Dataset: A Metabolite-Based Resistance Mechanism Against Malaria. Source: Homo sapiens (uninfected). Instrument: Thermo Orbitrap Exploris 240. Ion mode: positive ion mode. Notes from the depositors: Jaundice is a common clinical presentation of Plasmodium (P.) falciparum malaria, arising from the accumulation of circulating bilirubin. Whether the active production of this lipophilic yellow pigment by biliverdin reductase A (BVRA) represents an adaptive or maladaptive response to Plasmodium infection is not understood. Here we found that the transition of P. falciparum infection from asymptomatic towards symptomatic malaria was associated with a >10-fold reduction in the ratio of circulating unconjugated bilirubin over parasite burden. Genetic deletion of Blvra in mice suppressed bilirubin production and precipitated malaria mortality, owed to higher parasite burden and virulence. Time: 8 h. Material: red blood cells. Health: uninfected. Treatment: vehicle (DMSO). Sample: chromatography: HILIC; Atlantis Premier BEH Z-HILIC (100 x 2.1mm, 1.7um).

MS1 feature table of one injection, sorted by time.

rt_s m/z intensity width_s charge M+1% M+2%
694 233.655 5.2e4 16 - - -
695 179.630 1.2e5 4 - - -
695 185.630 9.8e4 7 - - -
696 240.180 1.4e5 223 - - -
696 474.103 1.3e5 6 1 18 -
697 171.149 2.5e5 198 - - -
700 118.086 4.0e5 5 - - -
701 113.107 3.9e5 12 - - -
701 841.166 5.7e4 5 - - -
702 411.296 1.2e5 19 1 24 -
703 206.650 1.0e5 19 - - -
703 841.555 7.0e4 9 - - -
703 370.246 6.6e4 12 - - -
705 118.086 4.1e5 6 - - -
705 114.066 2.9e5 4 - - -
705 88.075 2.3e5 3 - - -
705 284.206 1.2e5 355 - - -
705 797.053 1.1e5 13 - - -
706 194.117 3.9e5 8 - - -
706 137.045 1.8e5 4 - - -
707 852.306 8.6e4 7 - - -
707 446.260 7.1e4 10 - - -
708 357.238 2.1e5 11 - - -
708 306.093 1.1e5 6 - - -
708 841.334 9.1e4 5 - - -
708 190.126 7.9e4 350 - - -
708 438.378 7.0e4 310 - - -
708 223.634 5.5e4 7 - - -
709 490.250 7.2e4 7 1 28 -
709 797.265 6.3e4 13 - - -
710 130.159 3.8e5 84 - - -
710 358.246 3.6e5 14 - - -
710 292.096 1.6e5 7 - - -
710 890.765 1.2e5 11 - - -
710 180.131 1.1e5 11 - - -
710 303.067 7.4e4 7 - - -
710 89.313 6.4e4 14 - - -
710 199.641 6.2e4 12 - - -
710 388.254 6.1e4 122 - - -
710 394.112 5.9e4 16 - - -
